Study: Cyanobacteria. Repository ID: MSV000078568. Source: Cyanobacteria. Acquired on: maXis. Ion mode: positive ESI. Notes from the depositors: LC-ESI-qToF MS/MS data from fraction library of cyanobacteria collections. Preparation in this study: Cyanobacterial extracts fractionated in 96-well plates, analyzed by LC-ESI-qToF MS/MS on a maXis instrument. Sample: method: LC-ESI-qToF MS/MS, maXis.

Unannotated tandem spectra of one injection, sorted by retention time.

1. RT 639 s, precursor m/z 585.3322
[{583.391, 925};{583.356, 457};{582.893, 999};{582.394, 776};{568.444, 383};{553.870, 478};{553.384, 393};{516.247, 393};{498.913, 393};{489.813, 383};{489.232, 478};{415.404, 393};{378.944, 457};{378.890, 478};{371.163, 478};{327.199, 383};{286.697, 446};{275.079, 563};{242.923, 415};{241.898, 436};{200.947, 393};{158.967, 393}]

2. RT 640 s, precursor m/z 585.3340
[{582.907, 604};{582.398, 661};{581.660, 273};{557.234, 280};{552.835, 374};{549.835, 295};{548.832, 287};{538.709, 266};{538.232, 280};{530.481, 273};{528.438, 381};{509.859, 352};{475.367, 295};{430.934, 402};{407.350, 273};{380.880, 259};{282.165, 316};{226.949, 999};{184.881, 352};{182.887, 273};{107.964, 417};{106.968, 287}]

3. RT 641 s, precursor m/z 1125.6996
[{1081.736, 22};{1054.727, 22};{658.297, 32};{657.306, 31};{635.316, 65};{585.276, 19};{566.883, 29};{566.305, 37};{565.304, 61};{564.303, 395};{563.300, 999};{562.853, 19};{562.294, 101};{498.897, 21};{488.871, 22};{466.535, 28};{458.512, 22};{437.220, 24};{435.267, 20};{430.907, 29};{373.874, 20};{226.946, 54}]

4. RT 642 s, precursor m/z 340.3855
[{338.338, 999};{322.317, 347};{321.316, 981};{306.878, 238};{304.303, 231};{301.210, 292};{296.332, 274};{280.260, 256};{268.259, 323};{241.225, 280};{240.987, 317};{183.173, 231};{142.120, 231};{137.137, 292};{136.948, 268};{134.022, 225};{102.093, 268}]

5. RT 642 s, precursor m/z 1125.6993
[{1078.227, 74};{657.300, 71};{637.343, 61};{615.256, 96};{585.279, 60};{566.904, 136};{565.302, 255};{564.302, 471};{563.299, 999};{563.186, 82};{562.293, 150};{558.914, 65};{494.566, 56};{466.529, 151};{463.201, 56};{448.333, 56};{431.942, 59};{421.084, 61};{419.244, 72};{313.270, 58};{294.939, 59};{226.948, 300}]

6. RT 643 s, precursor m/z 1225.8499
[{1123.735, 74};{1032.189, 62};{867.861, 84};{749.780, 67};{744.768, 62};{709.259, 85};{635.273, 80};{594.234, 68};{585.293, 67};{567.345, 62};{565.303, 110};{564.305, 663};{563.301, 999};{537.478, 63};{444.859, 65};{430.916, 68};{409.097, 68};{362.911, 63};{226.947, 199};{158.968, 157};{145.020, 70};{133.024, 62}]

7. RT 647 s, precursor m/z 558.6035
[{556.392, 287};{556.343, 287};{555.456, 287};{535.303, 999};{535.267, 536};{494.327, 268};{488.771, 346};{461.420, 294};{461.235, 888};{447.216, 627};{435.275, 522};{435.243, 477};{433.186, 248};{422.965, 261};{420.823, 300};{418.828, 248};{369.451, 242};{362.922, 242};{352.787, 255};{341.182, 255};{298.907, 261};{226.952, 385}]

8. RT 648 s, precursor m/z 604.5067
[{602.628, 79};{601.480, 82};{584.473, 77};{569.347, 90};{566.866, 75};{544.427, 75};{538.263, 75};{533.375, 77};{472.945, 86};{467.481, 92};{446.889, 75};{430.179, 73};{377.250, 263};{377.130, 77};{376.243, 999};{358.251, 77};{336.922, 112};{277.176, 84};{226.945, 275};{198.011, 86};{197.077, 86};{161.970, 79}]

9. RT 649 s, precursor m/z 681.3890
[{678.680, 90};{678.436, 96};{677.447, 136};{650.311, 118};{649.298, 203};{608.297, 97};{607.281, 99};{594.276, 317};{593.277, 999};{576.291, 79};{575.265, 191};{550.274, 194};{549.285, 265};{504.243, 81};{503.242, 310};{480.254, 110};{465.225, 260};{448.889, 71};{294.935, 87};{293.130, 71};{226.948, 304};{202.954, 142}]

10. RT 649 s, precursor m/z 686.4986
[{683.702, 346};{683.326, 999};{657.306, 396};{655.289, 302};{607.480, 327};{596.291, 490};{595.276, 402};{594.282, 415};{593.269, 339};{556.238, 509};{550.279, 496};{541.205, 314};{505.259, 484};{494.560, 308};{485.866, 314};{481.240, 295};{468.245, 320};{466.242, 295};{361.150, 289};{291.157, 302};{211.061, 333};{158.965, 365}]

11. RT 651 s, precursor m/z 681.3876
[{678.684, 213};{678.453, 191};{677.450, 200};{663.462, 217};{650.305, 372};{649.304, 440};{617.435, 197};{608.274, 168};{594.282, 498};{593.273, 999};{549.279, 339};{504.236, 281};{503.247, 575};{480.251, 333};{465.231, 456};{430.907, 220};{362.936, 294};{263.128, 178};{253.876, 175};{226.950, 801};{214.152, 175};{120.903, 168}]

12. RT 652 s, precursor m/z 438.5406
[{436.919, 400};{436.480, 491};{430.870, 366};{395.098, 416};{387.847, 541};{371.158, 999};{347.781, 375};{321.855, 383};{317.215, 433};{303.187, 366};{302.181, 500};{288.998, 375};{275.331, 400};{243.975, 474};{242.287, 433};{238.903, 391};{214.252, 824};{210.152, 416};{193.188, 408};{187.896, 375};{185.891, 375};{135.054, 391}]

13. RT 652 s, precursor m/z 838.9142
[{770.869, 83};{703.872, 197};{702.866, 300};{634.876, 115};{596.212, 73};{566.967, 77};{566.888, 259};{501.238, 73};{495.550, 80};{450.249, 73};{447.925, 79};{441.294, 142};{430.912, 154};{406.072, 74};{362.931, 79};{296.871, 76};{294.944, 70};{293.959, 77};{283.268, 73};{228.951, 73};{226.948, 999};{158.963, 160}]

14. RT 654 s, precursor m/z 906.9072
[{904.575, 91};{838.887, 87};{838.833, 122};{770.850, 171};{702.858, 137};{661.284, 82};{642.678, 76};{634.875, 112};{566.893, 135};{498.901, 84};{494.566, 107};{472.897, 87};{444.166, 79};{443.302, 79};{430.915, 122};{404.957, 82};{392.363, 74};{362.925, 188};{357.279, 146};{357.253, 87};{226.949, 999};{158.924, 84}]

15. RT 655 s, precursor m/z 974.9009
[{971.694, 127};{906.819, 241};{838.832, 482};{770.846, 287};{702.866, 273};{636.858, 147};{634.871, 336};{585.282, 143};{566.882, 249};{522.580, 129};{498.900, 197};{493.242, 165};{466.520, 145};{438.500, 191};{431.911, 143};{430.911, 239};{363.936, 117};{362.928, 400};{357.275, 175};{294.939, 197};{226.948, 999};{158.961, 171}]

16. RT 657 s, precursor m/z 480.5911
[{478.519, 423};{478.423, 458};{477.327, 411};{437.367, 517};{430.150, 552};{423.145, 470};{410.455, 517};{371.162, 517};{361.793, 658};{315.285, 435};{275.852, 529};{270.314, 411};{257.305, 576};{256.288, 458};{243.293, 999};{229.265, 446};{215.100, 517};{209.079, 446}]

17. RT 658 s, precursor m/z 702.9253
[{701.329, 361};{658.310, 164};{657.301, 175};{656.296, 216};{643.431, 127};{634.886, 162};{611.263, 129};{599.252, 116};{566.894, 123};{541.233, 131};{508.827, 104};{500.914, 164};{431.937, 139};{430.912, 530};{362.923, 442};{301.172, 110};{287.747, 120};{226.950, 999};{175.885, 104};{166.952, 108};{158.961, 363};{86.077, 116}]

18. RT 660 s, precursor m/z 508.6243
[{506.565, 442};{506.335, 320};{474.840, 412};{471.783, 366};{464.515, 450};{441.161, 335};{439.131, 518};{430.895, 335};{395.355, 328};{374.889, 328};{371.156, 412};{319.374, 328};{292.974, 404};{284.325, 320};{278.820, 366};{261.261, 351};{241.918, 305};{238.251, 374};{226.947, 999};{209.786, 328};{201.192, 335};{158.960, 343}]

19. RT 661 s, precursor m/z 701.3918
[{698.984, 159};{658.309, 208};{657.304, 278};{656.301, 433};{655.293, 178};{634.889, 149};{601.274, 142};{600.265, 235};{599.260, 182};{566.899, 233};{557.244, 215};{556.247, 311};{541.218, 402};{539.232, 142};{498.896, 200};{484.224, 144};{482.201, 151};{430.912, 788};{362.925, 221};{294.946, 155};{226.951, 999};{158.962, 408}]

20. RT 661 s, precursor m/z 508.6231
[{506.465, 715};{505.807, 493};{499.555, 493};{494.289, 518};{492.511, 555};{488.509, 505};{486.412, 543};{475.799, 666};{471.779, 493};{466.197, 493};{378.242, 493};{374.878, 493};{371.158, 666};{369.295, 715};{362.920, 999};{320.877, 765};{306.915, 580};{256.296, 580};{243.251, 592};{242.913, 543};{226.946, 765};{172.973, 567}]

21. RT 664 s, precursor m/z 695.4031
[{692.480, 137};{692.422, 146};{625.316, 141};{623.292, 114};{607.394, 109};{595.284, 184};{594.280, 439};{593.277, 999};{558.907, 116};{550.290, 305};{549.291, 198};{504.237, 132};{503.239, 200};{466.227, 171};{435.261, 114};{420.881, 114};{388.880, 109};{373.267, 189};{316.220, 130};{235.119, 109};{226.947, 168};{186.989, 118}]

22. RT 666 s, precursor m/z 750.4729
[{747.856, 87};{746.847, 79};{713.389, 90};{712.383, 355};{711.379, 527};{711.197, 63};{710.384, 530};{709.380, 999};{655.367, 64};{547.060, 70};{498.301, 64};{469.197, 64};{461.828, 68};{447.924, 125};{365.864, 66};{362.924, 68};{355.207, 82};{340.188, 70};{339.861, 61};{320.864, 95};{234.073, 74};{226.957, 127}]

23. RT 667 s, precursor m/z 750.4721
[{747.849, 42};{747.483, 39};{746.852, 90};{746.838, 53};{746.537, 47};{714.397, 47};{713.387, 70};{712.385, 234};{711.381, 597};{710.385, 411};{709.380, 999};{702.859, 45};{696.347, 41};{695.903, 36};{583.782, 39};{582.883, 39};{566.884, 39};{494.554, 44};{431.205, 37};{430.917, 90};{362.926, 47};{226.949, 231}]

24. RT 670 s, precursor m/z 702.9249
[{701.408, 143};{701.340, 231};{700.540, 126};{700.503, 88};{670.476, 90};{577.340, 88};{567.890, 122};{566.892, 160};{498.905, 195};{451.339, 97};{432.916, 198};{431.916, 137};{430.910, 806};{416.944, 92};{367.189, 109};{362.925, 463};{296.935, 90};{226.949, 999};{221.114, 93};{158.960, 120};{151.033, 88};{123.090, 84}]

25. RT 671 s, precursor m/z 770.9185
[{634.876, 119};{632.506, 62};{567.905, 49};{566.892, 52};{565.337, 49};{499.903, 72};{498.903, 250};{437.193, 55};{430.911, 141};{374.274, 239};{373.269, 999};{371.246, 94};{362.924, 185};{350.119, 46};{301.158, 54};{293.198, 47};{267.725, 53};{226.949, 496};{173.040, 52};{158.961, 159};{156.871, 47};{115.932, 51}]

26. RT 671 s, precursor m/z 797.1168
[{794.530, 102};{793.560, 123};{660.813, 77};{592.817, 139};{524.828, 121};{520.413, 82};{508.953, 82};{502.775, 77};{498.904, 82};{466.810, 78};{450.798, 91};{446.791, 77};{396.255, 150};{395.250, 999};{393.236, 171};{388.862, 80};{320.867, 150};{253.869, 87};{226.948, 359};{158.961, 80};{140.960, 77};{104.942, 87}]

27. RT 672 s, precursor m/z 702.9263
[{701.337, 182};{700.520, 108};{699.997, 112};{699.507, 98};{670.466, 94};{669.971, 98};{669.472, 220};{566.893, 234};{500.904, 92};{498.911, 324};{495.561, 110};{436.874, 106};{431.912, 122};{430.912, 713};{416.381, 100};{399.005, 100};{363.914, 92};{362.923, 320};{263.192, 92};{262.170, 92};{226.950, 999};{158.963, 392}]

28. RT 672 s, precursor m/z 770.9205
[{767.492, 74};{635.872, 96};{634.876, 91};{634.789, 80};{566.890, 85};{499.919, 133};{498.904, 380};{430.913, 360};{374.276, 110};{373.272, 544};{372.738, 75};{362.926, 242};{346.184, 74};{307.158, 82};{295.094, 75};{265.111, 82};{261.957, 85};{253.148, 72};{243.848, 85};{226.949, 999};{158.963, 304};{103.885, 75}]

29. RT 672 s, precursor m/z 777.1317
[{774.877, 147};{773.364, 69};{712.632, 65};{649.116, 65};{640.448, 66};{522.586, 119};{512.225, 65};{438.498, 85};{430.920, 66};{424.780, 75};{401.298, 206};{375.274, 93};{374.275, 309};{373.270, 999};{371.260, 83};{353.116, 65};{335.206, 69};{301.004, 63};{234.022, 82};{226.951, 115};{173.152, 78};{158.975, 83}]

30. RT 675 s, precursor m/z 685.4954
[{683.705, 237};{683.455, 237};{683.308, 254};{682.348, 254};{644.886, 243};{634.892, 260};{634.295, 294};{620.445, 237};{546.807, 277};{480.301, 265};{447.908, 333};{430.905, 536};{403.093, 310};{379.918, 282};{376.253, 265};{301.203, 260};{282.919, 322};{243.943, 288};{226.945, 999};{224.092, 237};{158.957, 260};{135.054, 254}]

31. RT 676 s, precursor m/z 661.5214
[{659.165, 348};{658.508, 401};{658.474, 559};{658.290, 572};{657.719, 368};{593.388, 388};{592.811, 834};{456.833, 742};{454.889, 348};{430.903, 565};{410.796, 401};{388.846, 809};{362.924, 999};{360.244, 329};{349.196, 802};{320.856, 486};{261.105, 335};{223.770, 342};{191.098, 329};{185.128, 342};{158.956, 388};{136.103, 329}]

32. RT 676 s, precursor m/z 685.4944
[{619.465, 577};{571.356, 563};{566.877, 676};{558.404, 591};{543.710, 591};{534.085, 549};{466.538, 549};{422.309, 563};{397.234, 577};{370.242, 760};{334.199, 549};{319.237, 549};{288.168, 760};{286.906, 788};{246.152, 634};{226.946, 999};{200.950, 549};{189.084, 549};{159.968, 802};{158.979, 788};{158.959, 887};{146.115, 676}]

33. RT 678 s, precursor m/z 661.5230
[{571.415, 119};{544.260, 109};{460.954, 114};{460.912, 111};{456.841, 114};{430.917, 235};{406.225, 191};{405.221, 240};{403.237, 114};{388.780, 121};{379.236, 121};{350.201, 455};{349.195, 999};{322.876, 114};{318.758, 109};{252.873, 230};{243.167, 123};{237.103, 114};{226.947, 264};{214.164, 111};{158.965, 123};{143.095, 135}]

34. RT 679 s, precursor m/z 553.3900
[{551.605, 39};{551.413, 27};{551.365, 36};{550.625, 30};{515.281, 42};{499.280, 85};{498.279, 358};{497.278, 999};{488.774, 29};{442.218, 60};{441.210, 188};{436.900, 27};{434.897, 26};{393.297, 31};{386.148, 30};{362.921, 30};{320.348, 26};{268.301, 33};{263.126, 27};{249.159, 27};{226.948, 32};{105.068, 26}]

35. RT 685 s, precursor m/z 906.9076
[{903.780, 119};{772.021, 114};{771.022, 168};{727.479, 72};{703.031, 120};{635.033, 180};{613.370, 71};{575.409, 106};{567.015, 194};{533.381, 76};{521.374, 85};{505.435, 89};{493.350, 82};{492.357, 71};{492.275, 83};{433.203, 79};{431.004, 250};{363.008, 339};{301.245, 74};{227.000, 999};{158.996, 171};{121.150, 92}]

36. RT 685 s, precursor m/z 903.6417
[{900.859, 106};{773.024, 141};{772.031, 128};{703.025, 253};{661.453, 122};{635.026, 332};{606.424, 112};{575.400, 212};{567.015, 161};{564.186, 104};{560.353, 118};{548.408, 112};{520.370, 139};{519.361, 118};{515.362, 149};{499.013, 124};{460.332, 100};{459.319, 102};{431.006, 275};{363.006, 453};{227.002, 999};{158.998, 149}]

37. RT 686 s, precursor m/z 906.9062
[{904.794, 170};{903.772, 229};{840.034, 110};{839.036, 110};{772.047, 86};{771.032, 341};{703.026, 348};{635.027, 694};{567.019, 155};{521.372, 82};{520.362, 78};{499.018, 145};{460.337, 93};{432.011, 82};{431.010, 291};{363.013, 357};{345.283, 69};{295.049, 76};{295.011, 77};{229.005, 107};{227.003, 999};{158.995, 105}]

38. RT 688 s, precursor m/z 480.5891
[{478.519, 657};{478.483, 600};{478.363, 642};{477.335, 714};{442.765, 557};{427.388, 557};{371.169, 714};{349.928, 514};{313.347, 600};{312.321, 771};{303.857, 514};{284.299, 671};{270.308, 528};{270.270, 585};{265.147, 614};{257.263, 999};{256.298, 699};{242.286, 985};{227.948, 771};{226.958, 742};{130.123, 585};{86.951, 628}]

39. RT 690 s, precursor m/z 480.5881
[{460.162, 573};{454.896, 639};{451.447, 519};{442.291, 559};{408.958, 506};{408.025, 533};{402.057, 573};{377.183, 613};{362.940, 626};{284.298, 506};{277.181, 626};{257.269, 546};{256.262, 999};{242.281, 772};{229.233, 506};{228.263, 506};{228.238, 852};{226.079, 519};{220.926, 573};{216.932, 519};{176.060, 692};{140.973, 705}]

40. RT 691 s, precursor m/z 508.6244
[{506.564, 606};{506.422, 449};{505.603, 494};{505.440, 472};{501.374, 415};{471.798, 741};{462.138, 438};{453.782, 651};{410.248, 516};{374.694, 483};{371.156, 999};{289.782, 449};{287.810, 617};{268.294, 427};{258.296, 573};{256.305, 494};{256.256, 494};{247.985, 516};{242.273, 449};{239.878, 472};{238.256, 415};{227.132, 651}]

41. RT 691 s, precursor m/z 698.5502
[{696.640, 218};{696.497, 130};{695.528, 90};{669.459, 108};{657.281, 92};{634.873, 182};{566.890, 146};{559.289, 101};{498.899, 140};{497.224, 117};{430.912, 466};{373.209, 103};{362.921, 301};{360.412, 117};{357.143, 90};{354.890, 90};{311.289, 97};{294.936, 106};{273.145, 112};{226.951, 999};{217.019, 90};{158.961, 151}]

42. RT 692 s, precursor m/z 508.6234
[{506.563, 536};{486.896, 452};{472.242, 463};{466.498, 474};{465.531, 421};{453.775, 515};{449.170, 505};{441.304, 421};{440.802, 400};{439.151, 474};{343.822, 474};{340.284, 610};{334.311, 431};{308.898, 410};{286.868, 421};{270.302, 494};{256.266, 568};{254.277, 431};{226.946, 999};{216.912, 474};{156.945, 410};{132.986, 568}]

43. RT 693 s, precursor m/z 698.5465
[{695.674, 87};{692.102, 118};{633.615, 100};{633.552, 120};{632.579, 90};{576.261, 87};{566.972, 108};{566.884, 438};{558.850, 87};{498.896, 250};{430.912, 934};{394.221, 100};{373.877, 110};{362.921, 403};{294.935, 157};{250.095, 90};{247.988, 87};{243.942, 92};{227.944, 87};{226.947, 999};{203.121, 92};{158.965, 183}]

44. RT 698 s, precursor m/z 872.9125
[{869.661, 110};{869.561, 126};{828.732, 106};{704.861, 99};{704.629, 93};{703.843, 126};{702.855, 163};{687.640, 110};{651.880, 97};{634.879, 137};{593.284, 104};{589.271, 110};{569.020, 93};{566.899, 146};{498.944, 97};{498.892, 168};{430.914, 258};{362.922, 408};{294.935, 216};{228.957, 97};{226.951, 999};{158.965, 97}]

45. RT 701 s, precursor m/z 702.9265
[{701.220, 108};{699.996, 152};{699.487, 262};{698.986, 214};{684.718, 89};{634.914, 86};{619.115, 83};{605.282, 81};{566.882, 146};{498.894, 170};{486.211, 76};{433.926, 71};{430.911, 722};{379.211, 74};{362.924, 282};{227.949, 178};{226.949, 999};{174.940, 78};{161.064, 78};{158.960, 416};{134.098, 78};{123.085, 79}]

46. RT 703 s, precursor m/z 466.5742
[{464.520, 336};{464.447, 195};{464.289, 300};{463.914, 273};{463.373, 241};{446.007, 200};{430.908, 259};{397.044, 241};{392.831, 214};{348.823, 200};{331.262, 200};{310.310, 191};{272.293, 200};{266.998, 250};{256.249, 200};{242.273, 336};{235.771, 245};{227.950, 214};{226.946, 999};{180.110, 200};{158.960, 332};{153.157, 195}]

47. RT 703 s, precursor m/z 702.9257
[{700.474, 85};{699.984, 124};{699.486, 165};{698.981, 145};{570.860, 90};{566.881, 205};{500.913, 97};{498.894, 278};{438.373, 96};{431.914, 225};{430.906, 721};{377.244, 89};{376.248, 128};{362.923, 381};{357.030, 94};{298.232, 122};{294.931, 308};{227.946, 89};{226.946, 999};{158.960, 429};{72.909, 90};{61.064, 105}]

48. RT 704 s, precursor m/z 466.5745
[{464.726, 300};{464.537, 653};{463.438, 274};{440.121, 327};{433.963, 366};{368.091, 268};{363.283, 320};{349.189, 313};{331.187, 294};{322.758, 268};{294.948, 555};{282.319, 255};{264.940, 307};{263.174, 300};{260.941, 313};{256.309, 281};{251.135, 255};{243.954, 274};{228.962, 287};{226.956, 999};{203.909, 379};{158.969, 346}]

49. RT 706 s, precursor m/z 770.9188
[{767.453, 77};{703.892, 88};{702.893, 236};{634.904, 353};{632.620, 110};{570.901, 106};{568.910, 110};{566.912, 623};{500.932, 101};{498.920, 999};{491.233, 74};{431.931, 101};{430.932, 805};{364.947, 122};{363.950, 143};{362.943, 561};{315.928, 68};{226.959, 971};{175.180, 74};{159.982, 71};{158.970, 305};{132.113, 75}]

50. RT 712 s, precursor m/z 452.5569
[{450.751, 279};{450.359, 357};{450.185, 272};{448.885, 376};{437.413, 266};{435.459, 285};{430.914, 305};{414.221, 350};{413.197, 279};{411.332, 363};{394.171, 279};{385.311, 999};{378.368, 324};{371.159, 305};{313.274, 266};{284.286, 292};{271.896, 285};{269.869, 305};{262.026, 260};{253.219, 324};{158.954, 311};{91.941, 285}]

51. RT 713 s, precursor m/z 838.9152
[{770.849, 152};{704.871, 85};{703.880, 179};{702.863, 568};{634.879, 255};{608.880, 70};{567.886, 146};{566.888, 999};{522.350, 61};{509.318, 62};{498.901, 146};{489.886, 67};{437.189, 73};{430.911, 341};{362.922, 397};{294.944, 68};{292.861, 65};{227.954, 96};{226.950, 901};{226.899, 61};{158.963, 254};{146.118, 97}]

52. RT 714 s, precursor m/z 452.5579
[{449.721, 926};{449.249, 690};{393.161, 654};{385.306, 781};{385.162, 763};{371.160, 799};{270.969, 763};{259.033, 690};{250.888, 690};{226.951, 999};{223.126, 654};{181.947, 835}]

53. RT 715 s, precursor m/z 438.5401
[{436.373, 671};{433.932, 786};{433.700, 671};{429.326, 933};{374.145, 606};{372.165, 720};{358.790, 606};{352.290, 720};{322.866, 606};{302.185, 671};{301.169, 868};{284.310, 999};{270.314, 786};{268.304, 655};{261.077, 704};{249.015, 622};{240.258, 606};{218.915, 639};{185.885, 606};{182.140, 606};{175.039, 720};{158.957, 639}]

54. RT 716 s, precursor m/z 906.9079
[{904.670, 90};{904.571, 232};{903.550, 207};{838.833, 258};{771.831, 83};{770.849, 495};{703.851, 102};{702.863, 297};{634.867, 512};{628.734, 80};{588.186, 79};{576.285, 84};{566.883, 225};{498.896, 407};{494.563, 84};{430.914, 287};{362.922, 414};{294.931, 90};{239.126, 86};{227.951, 101};{226.948, 999};{158.962, 138}]

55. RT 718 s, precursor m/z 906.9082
[{903.568, 106};{895.523, 73};{873.849, 82};{818.414, 71};{802.650, 67};{770.849, 437};{702.861, 149};{643.878, 76};{634.881, 150};{566.894, 91};{498.905, 122};{495.502, 73};{430.913, 217};{370.007, 101};{362.929, 329};{354.896, 85};{294.940, 97};{245.111, 82};{229.962, 70};{226.950, 999};{184.888, 97};{159.963, 71}]

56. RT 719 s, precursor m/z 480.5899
[{478.538, 471};{478.448, 791};{460.289, 679};{439.031, 999};{411.319, 829};{411.129, 848};{386.218, 867};{385.319, 697};{371.213, 660};{329.172, 999};{322.064, 754};{321.668, 697};{256.305, 810};{256.259, 660};{243.291, 735};{242.289, 679};{228.229, 716};{226.949, 735};{226.248, 509};{204.984, 697};{175.958, 829}]

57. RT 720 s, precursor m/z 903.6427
[{840.536, 112};{838.849, 158};{770.862, 176};{661.307, 136};{634.880, 508};{625.309, 125};{623.286, 178};{576.263, 132};{575.262, 125};{566.900, 253};{544.303, 128};{519.235, 136};{498.912, 143};{432.913, 132};{430.916, 213};{428.510, 108};{362.928, 271};{294.941, 200};{226.952, 999};{174.940, 108};{158.965, 205};{115.876, 119}]

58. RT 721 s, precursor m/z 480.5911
[{478.527, 999};{478.427, 553};{478.310, 580};{474.508, 621};{464.524, 594};{463.727, 486};{415.129, 486};{347.182, 580};{341.828, 513};{328.749, 729};{324.178, 635};{300.915, 500};{291.077, 513};{268.865, 527};{257.266, 486};{256.252, 540};{234.799, 621};{213.892, 716};{179.895, 661};{143.032, 607};{140.956, 607};{111.121, 513}]

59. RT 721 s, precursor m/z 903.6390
[{885.550, 101};{838.863, 120};{770.866, 195};{702.866, 229};{661.304, 112};{634.879, 254};{625.257, 204};{566.891, 193};{566.264, 101};{538.257, 105};{523.609, 126};{499.891, 107};{498.905, 206};{487.029, 120};{430.914, 269};{420.226, 118};{362.937, 294};{358.423, 103};{294.936, 246};{226.952, 999};{226.913, 99};{158.963, 223}]

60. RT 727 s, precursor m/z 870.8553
[{702.863, 121};{634.879, 108};{596.243, 80};{595.246, 171};{594.278, 76};{593.260, 102};{566.880, 576};{557.836, 82};{536.218, 136};{498.883, 119};{430.908, 194};{405.004, 91};{377.226, 76};{362.922, 114};{270.971, 76};{261.112, 82};{228.955, 78};{227.953, 89};{226.945, 999};{160.968, 108};{158.961, 166};{104.993, 114}]
